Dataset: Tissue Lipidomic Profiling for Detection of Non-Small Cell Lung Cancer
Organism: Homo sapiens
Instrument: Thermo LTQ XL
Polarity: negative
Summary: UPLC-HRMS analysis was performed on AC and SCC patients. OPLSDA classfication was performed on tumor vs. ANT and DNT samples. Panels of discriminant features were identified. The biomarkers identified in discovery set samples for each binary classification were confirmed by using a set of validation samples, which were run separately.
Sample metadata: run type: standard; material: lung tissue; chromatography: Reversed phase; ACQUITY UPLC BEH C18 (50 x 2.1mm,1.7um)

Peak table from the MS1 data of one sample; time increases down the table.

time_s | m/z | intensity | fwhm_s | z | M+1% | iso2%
869 | 181.006 | 6.5e4 | 29 | - | - | -
869 | 467.055 | 6.5e4 | 22 | - | - | -
870 | 808.666 | 1.8e5 | 8 | 1 | 52 | -
870 | 834.681 | 1.4e5 | 6 | - | - | -
870 | 740.678 | 1.1e5 | 8 | - | - | -
870 | 757.670 | 9.2e4 | 8 | 1 | 66 | -
870 | 730.649 | 8.6e4 | 9 | - | - | -
871 | 126.904 | 1.3e6 | 6 | - | - | -
873 | 806.650 | 1.3e5 | 8 | - | - | -
873 | 755.656 | 7.2e4 | 12 | - | - | -
874 | 738.663 | 1.1e5 | 8 | 1 | 54 | -
874 | 728.637 | 7.9e4 | 9 | - | - | -
874 | 760.660 | 6.9e4 | 5 | - | - | -
874 | 770.687 | 6.7e4 | 14 | - | - | -
875 | 838.676 | 1.0e5 | 8 | 1 | 66 | -
875 | 471.984 | 6.5e4 | 27 | - | - | -
876 | 810.644 | 7.0e4 | 7 | - | - | -
876 | 135.019 | 6.3e4 | 3 | - | - | -
879 | 529.034 | 6.0e4 | 42 | - | - | -
880 | 112.984 | 1.2e7 | 11 | 1 | 3 | -
880 | 163.022 | 6.4e4 | 16 | - | - | -
881 | 181.063 | 2.0e5 | 21 | - | - | -
881 | 159.893 | 1.0e5 | 63 | - | - | -
881 | 122.035 | 8.1e4 | 29 | - | - | -
882 | 822.681 | 9.4e4 | 11 | - | - | -
882 | 754.693 | 8.3e4 | 11 | - | - | -
886 | 307.934 | 6.3e4 | 16 | - | - | -
887 | 852.691 | 1.9e5 | 9 | 1 | 47 | -
887 | 774.675 | 9.2e4 | 7 | 2 | 51 | -
887 | 178.014 | 6.0e4 | 20 | - | - | -
887 | 801.695 | 6.0e4 | 8 | - | - | -
888 | 784.702 | 1.1e5 | 10 | - | - | -
888 | 147.027 | 6.3e4 | 54 | - | - | -
889 | 191.019 | 8.1e4 | 9 | - | - | -
889 | 606.102 | 5.9e4 | 39 | - | - | -
890 | 112.984 | 1.2e7 | 5 | - | - | -
890 | 221.025 | 3.4e5 | 212 | - | - | -
890 | 158.978 | 1.5e5 | 219 | - | - | -
890 | 164.926 | 9.9e4 | 15 | - | - | -
890 | 181.138 | 9.1e4 | 15 | - | - | -
891 | 140.024 | 8.5e4 | 8 | - | - | -
891 | 295.082 | 6.6e4 | 35 | - | - | -
891 | 174.828 | 6.4e4 | 8 | - | - | -
893 | 792.670 | 7.8e4 | 9 | - | - | -
894 | 836.697 | 2.3e5 | 7 | 1 | 45 | -
894 | 181.080 | 1.8e5 | 26 | - | - | -
894 | 768.709 | 1.4e5 | 6 | 1 | 45 | -
894 | 794.725 | 8.2e4 | 5 | - | - | -
894 | 862.711 | 8.1e4 | 18 | - | - | -
894 | 785.700 | 8.0e4 | 9 | - | - | -
894 | 758.680 | 7.3e4 | 12 | - | - | -
894 | 230.021 | 6.3e4 | 91 | - | - | -
894 | 376.953 | 6.2e4 | 7 | - | - | -
897 | 146.024 | 4.7e5 | 15 | - | - | -
897 | 834.681 | 7.2e4 | 9 | - | - | -
898 | 866.709 | 8.7e4 | 8 | 1 | 68 | -
900 | 226.966 | 7.0e4 | 29 | - | - | -
901 | 126.904 | 1.2e6 | 27 | - | - | -
901 | 181.063 | 1.7e5 | 7 | - | - | -
902 | 411.126 | 5.9e4 | 120 | - | - | -
905 | 181.063 | 1.9e5 | 19 | - | - | -
905 | 266.088 | 1.5e5 | 120 | - | - | -
905 | 850.712 | 9.6e4 | 9 | - | - | -
905 | 782.726 | 6.9e4 | 7 | - | - | -
907 | 471.984 | 6.8e4 | 39 | - | - | -
907 | 475.256 | 6.1e4 | 75 | - | - | -
908 | 126.904 | 1.2e6 | 5 | - | - | -
908 | 112.982 | 1.5e5 | 8 | - | - | -
908 | 777.162 | 8.3e4 | 6 | - | - | -
908 | 750.699 | 7.9e4 | 5 | - | - | -
910 | 341.126 | 1.5e5 | 12 | - | - | -
912 | 141.019 | 5.9e4 | 25 | - | - | -
914 | 146.024 | 4.6e5 | 12 | - | - | -
914 | 387.141 | 7.1e4 | 19 | - | - | -
914 | 516.989 | 6.7e4 | 18 | - | - | -
915 | 820.702 | 6.5e4 | 9 | - | - | -
916 | 181.079 | 1.7e5 | 25 | - | - | -
916 | 102.955 | 9.8e4 | 54 | - | - | -
916 | 112.989 | 9.6e4 | 12 | - | - | -
916 | 796.741 | 7.7e4 | 7 | - | - | -
916 | 786.712 | 6.9e4 | 5 | - | - | -
916 | 295.082 | 6.7e4 | 9 | - | - | -
917 | 864.728 | 1.5e5 | 7 | 1 | 48 | -
917 | 157.051 | 6.5e4 | 9 | - | - | -
917 | 813.731 | 6.1e4 | 11 | - | - | -
918 | 126.904 | 1.3e6 | 20 | - | - | -
918 | 181.137 | 8.6e4 | 42 | - | - | -
918 | 369.121 | 7.9e4 | 22 | - | - | -
918 | 295.048 | 6.7e4 | 55 | - | - | -
919 | 112.984 | 1.3e7 | 11 | - | - | -
922 | 181.082 | 8.3e4 | 16 | - | - | -
922 | 255.072 | 6.3e4 | 45 | - | - | -
928 | 219.052 | 6.2e4 | 46 | - | - | -
929 | 139.006 | 1.9e5 | 83 | - | - | -
931 | 493.058 | 6.5e4 | 16 | - | - | -
935 | 181.063 | 2.1e5 | 49 | - | - | -
935 | 101.023 | 1.2e5 | 65 | - | - | -
935 | 181.006 | 8.3e4 | 23 | - | - | -
936 | 848.733 | 6.7e4 | 6 | - | - | -
936 | 341.130 | 6.0e4 | 17 | - | - | -
937 | 373.142 | 7.5e4 | 74 | - | - | -
938 | 416.063 | 5.9e4 | 56 | - | - | -
939 | 305.937 | 1.0e5 | 12 | - | - | -
939 | 535.042 | 6.7e4 | 9 | - | - | -
940 | 146.024 | 4.8e5 | 13 | - | - | -
940 | 139.006 | 2.2e5 | 8 | - | - | -
940 | 341.126 | 1.4e5 | 17 | - | - | -
940 | 160.892 | 1.2e5 | 91 | - | - | -
940 | 235.926 | 1.1e5 | 29 | - | - | -
940 | 436.033 | 6.7e4 | 30 | - | - | -
940 | 185.046 | 6.2e4 | 37 | - | - | -
940 | 226.966 | 5.9e4 | 52 | - | - | -
942 | 119.034 | 8.5e4 | 35 | - | - | -
942 | 471.984 | 6.2e4 | 29 | - | - | -
942 | 144.922 | 6.0e4 | 8 | - | - | -
942 | 250.145 | 5.9e4 | 139 | - | - | -
946 | 126.904 | 1.4e6 | 9 | - | - | -
946 | 181.080 | 2.2e5 | 37 | - | - | -
946 | 121.040 | 1.3e5 | 37 | - | - | -
950 | 112.984 | 1.2e7 | 6 | - | - | -
950 | 307.934 | 7.3e4 | 5 | - | - | -
951 | 102.955 | 9.9e4 | 16 | - | - | -
951 | 159.884 | 7.0e4 | 62 | - | - | -
952 | 649.036 | 6.7e4 | 23 | - | - | -
953 | 209.046 | 6.6e4 | 28 | - | - | -
953 | 819.200 | 5.9e4 | 22 | - | - | -
954 | 478.088 | 6.4e4 | 24 | - | - | -
954 | 683.122 | 5.9e4 | 19 | - | - | -
956 | 102.955 | 1.0e5 | 20 | - | - | -
957 | 112.982 | 2.0e5 | 15 | - | - | -
960 | 310.132 | 8.0e4 | 56 | - | - | -
961 | 128.009 | 9.3e5 | 79 | - | - | -
961 | 113.023 | 1.1e5 | 88 | - | - | -
961 | 724.911 | 6.4e4 | 68 | - | - | -
961 | 218.982 | 5.9e4 | 23 | - | - | -
963 | 101.023 | 1.1e5 | 24 | - | - | -
963 | 174.828 | 6.6e4 | 37 | - | - | -
963 | 216.879 | 6.5e4 | 36 | - | - | -
964 | 775.171 | 5.9e4 | 21 | - | - | -
967 | 146.024 | 5.1e5 | 20 | - | - | -
967 | 139.006 | 2.2e5 | 27 | - | - | -
970 | 141.019 | 6.6e4 | 13 | - | - | -
973 | 181.063 | 2.3e5 | 29 | - | - | -
973 | 138.019 | 1.4e5 | 124 | - | - | -
974 | 341.088 | 1.0e5 | 13 | - | - | -
974 | 535.043 | 7.5e4 | 22 | - | - | -
974 | 219.878 | 6.1e4 | 93 | - | - | -
975 | 311.202 | 6.1e4 | 28 | - | - | -
976 | 149.994 | 1.5e5 | 63 | - | - | -
976 | 186.888 | 7.9e4 | 14 | - | - | -
979 | 146.024 | 5.2e5 | 16 | 1 | 11 | -
979 | 469.051 | 5.9e4 | 54 | - | - | -
981 | 387.141 | 7.2e4 | 9 | - | - | -
982 | 181.139 | 7.4e4 | 12 | - | - | -
983 | 442.895 | 6.2e4 | 24 | - | - | -
985 | 181.082 | 9.3e4 | 42 | - | - | -
986 | 112.984 | 1.3e7 | 26 | - | - | -
986 | 353.201 | 6.5e4 | 12 | - | - | -
986 | 226.966 | 6.2e4 | 26 | - | - | -
986 | 337.206 | 5.9e4 | 23 | - | - | -
987 | 126.904 | 1.3e6 | 6 | - | - | -
987 | 181.079 | 2.1e5 | 19 | - | - | -
992 | 331.973 | 6.2e4 | 40 | - | - | -
994 | 126.904 | 1.5e6 | 8 | - | - | -
994 | 471.984 | 6.9e4 | 8 | - | - | -
995 | 139.006 | 2.1e5 | 26 | - | - | -
995 | 607.049 | 6.1e4 | 9 | - | - | -
996 | 112.984 | 1.4e7 | 7 | - | - | -
996 | 487.109 | 8.9e4 | 30 | - | - | -
996 | 239.029 | 6.6e4 | 20 | - | - | -
996 | 140.024 | 5.9e4 | 9 | - | - | -
997 | 387.141 | 1.1e5 | 9 | - | - | -
997 | 181.003 | 1.0e5 | 31 | - | - | -
997 | 295.082 | 7.7e4 | 29 | - | - | -
997 | 411.126 | 6.2e4 | 50 | - | - | -
999 | 126.904 | 1.4e6 | 6 | - | - | -
999 | 310.931 | 7.1e4 | 35 | - | - | -
999 | 181.140 | 7.1e4 | 14 | - | - | -
999 | 417.126 | 6.2e4 | 36 | - | - | -
1000 | 101.023 | 1.1e5 | 19 | - | - | -
1000 | 666.061 | 6.3e4 | 14 | - | - | -
1001 | 819.201 | 8.7e4 | 15 | - | - | -
1003 | 112.984 | 1.3e7 | 10 | - | - | -
1003 | 181.063 | 2.5e5 | 35 | - | - | -
1004 | 146.024 | 5.1e5 | 19 | 1 | 9 | -
1004 | 139.006 | 2.3e5 | 23 | - | - | -
1006 | 152.034 | 6.5e4 | 36 | - | - | -
1007 | 472.079 | 7.9e4 | 46 | - | - | -
1007 | 478.088 | 6.8e4 | 34 | - | - | -
1008 | 186.887 | 6.8e4 | 45 | - | - | -
1008 | 724.911 | 6.5e4 | 17 | - | - | -
1009 | 493.059 | 8.8e4 | 20 | - | - | -
1010 | 149.045 | 5.9e4 | 94 | - | - | -
1013 | 369.121 | 6.5e4 | 14 | - | - | -
1014 | 112.984 | 1.3e7 | 19 | - | - | -
1014 | 537.108 | 7.1e4 | 42 | - | - | -
1016 | 127.037 | 6.7e4 | 110 | - | - | -
1017 | 144.991 | 1.2e5 | 73 | - | - | -
1017 | 469.051 | 7.4e4 | 28 | - | - | -
1017 | 436.048 | 5.9e4 | 79 | - | - | -
1018 | 455.069 | 1.1e5 | 206 | - | - | -
1018 | 409.084 | 7.5e4 | 64 | - | - | -
1018 | 429.998 | 6.1e4 | 26 | - | - | -
1021 | 181.004 | 1.2e5 | 46 | - | - | -
1021 | 119.034 | 1.1e5 | 45 | - | - | -
1021 | 285.967 | 8.0e4 | 73 | - | - | -
1021 | 142.040 | 7.1e4 | 17 | - | - | -
1021 | 112.951 | 6.8e4 | 220 | - | - | -
1021 | 148.051 | 6.0e4 | 24 | - | - | -
1022 | 102.955 | 1.4e5 | 38 | - | - | -
1022 | 387.141 | 1.1e5 | 35 | - | - | -
1022 | 112.988 | 9.8e4 | 26 | - | - | -
1022 | 596.073 | 7.8e4 | 31 | - | - | -
1022 | 295.082 | 6.5e4 | 8 | - | - | -
1024 | 327.071 | 5.9e4 | 73 | - | - | -
1025 | 400.092 | 6.2e4 | 37 | - | - | -
1026 | 487.109 | 7.7e4 | 23 | - | - | -
1026 | 116.034 | 6.0e4 | 15 | - | - | -
1028 | 280.997 | 5.9e4 | 72 | - | - | -
1029 | 139.006 | 2.6e5 | 8 | - | - | -
1029 | 181.063 | 2.6e5 | 26 | - | - | -
1029 | 607.050 | 8.0e4 | 39 | - | - | -
1030 | 102.955 | 1.3e5 | 10 | - | - | -
1031 | 112.984 | 1.3e7 | 3 | - | - | -
1031 | 308.917 | 6.4e4 | 22 | - | - | -
1031 | 775.171 | 6.2e4 | 49 | - | - | -
1031 | 339.094 | 6.2e4 | 20 | - | - | -
1032 | 146.024 | 5.3e5 | 30 | - | - | -
1032 | 119.034 | 1.1e5 | 45 | - | - | -
1032 | 307.934 | 6.9e4 | 13 | - | - | -
1033 | 181.063 | 2.7e5 | 19 | - | - | -
1033 | 341.088 | 1.2e5 | 9 | - | - | -
1033 | 345.062 | 6.7e4 | 13 | - | - | -
1035 | 666.061 | 6.8e4 | 51 | - | - | -
1035 | 681.317 | 6.6e4 | 17 | - | - | -
1035 | 808.993 | 6.5e4 | 30 | - | - | -
1035 | 159.884 | 6.5e4 | 36 | - | - | -
1035 | 724.911 | 6.1e4 | 13 | - | - | -
1035 | 353.201 | 5.9e4 | 10 | - | - | -
1036 | 139.006 | 2.3e5 | 5 | - | - | -
1037 | 469.051 | 7.2e4 | 30 | - | - | -
1038 | 442.895 | 6.6e4 | 13 | - | - | -
1039 | 102.955 | 1.3e5 | 10 | - | - | -
1043 | 112.984 | 1.3e7 | 27 | - | - | -
1043 | 448.074 | 9.1e4 | 9 | - | - | -
1043 | 134.894 | 7.4e4 | 17 | - | - | -
1043 | 158.035 | 7.1e4 | 9 | - | - | -
1043 | 207.067 | 6.4e4 | 36 | - | - | -
1043 | 235.931 | 6.1e4 | 34 | - | - | -
1043 | 221.154 | 6.0e4 | 17 | - | - | -
1044 | 146.024 | 5.2e5 | 32 | - | - | -
1044 | 139.006 | 2.8e5 | 20 | - | - | -
1044 | 224.999 | 6.2e4 | 13 | - | - | -
1045 | 416.063 | 9.3e4 | 31 | - | - | -
1045 | 607.265 | 6.5e4 | 6 | - | - | -
1045 | 277.070 | 6.0e4 | 19 | - | - | -
1047 | 126.019 | 6.8e4 | 14 | - | - | -
1050 | 341.088 | 1.1e5 | 12 | - | - | -
1051 | 331.973 | 6.0e4 | 38 | - | - | -
1052 | 453.016 | 7.1e4 | 14 | - | - | -
1052 | 636.297 | 6.6e4 | 22 | - | - | -
1054 | 101.023 | 1.5e5 | 19 | - | - | -
1054 | 525.095 | 6.8e4 | 23 | - | - | -
1055 | 102.955 | 1.5e5 | 13 | - | - | -
1055 | 215.033 | 6.5e4 | 17 | - | - | -
1057 | 147.027 | 7.9e4 | 32 | - | - | -
1057 | 924.981 | 7.8e4 | 19 | - | - | -
1057 | 607.265 | 7.2e4 | 15 | - | - | -
1057 | 722.205 | 6.0e4 | 17 | - | - | -
1058 | 809.172 | 6.5e4 | 8 | - | - | -
1058 | 143.898 | 6.2e4 | 5 | - | - | -
1060 | 126.904 | 1.9e6 | 59 | - | - | -
1060 | 583.046 | 6.4e4 | 8 | - | - | -
1061 | 139.006 | 3.2e5 | 7 | - | - | -
1061 | 341.088 | 1.4e5 | 7 | - | - | -
1062 | 181.079 | 2.7e5 | 48 | - | - | -
1062 | 149.045 | 6.4e4 | 6 | - | - | -
1062 | 297.947 | 6.1e4 | 25 | - | - | -
1062 | 196.947 | 6.0e4 | 13 | - | - | -
1067 | 219.052 | 1.0e5 | 16 | - | - | -
1067 | 377.106 | 7.5e4 | 8 | - | - | -
1069 | 181.080 | 2.7e5 | 10 | - | - | -
1069 | 174.828 | 1.1e5 | 15 | - | - | -
1069 | 472.132 | 6.7e4 | 35 | - | - | -
1069 | 453.088 | 6.3e4 | 5 | - | - | -
1072 | 156.980 | 7.2e4 | 30 | - | - | -
1072 | 134.864 | 6.5e4 | 32 | - | - | -
1073 | 520.991 | 6.5e4 | 52 | - | - | -
1074 | 229.081 | 7.0e4 | 37 | - | - | -
1074 | 134.035 | 6.8e4 | 13 | - | - | -
1079 | 139.006 | 3.0e5 | 16 | - | - | -
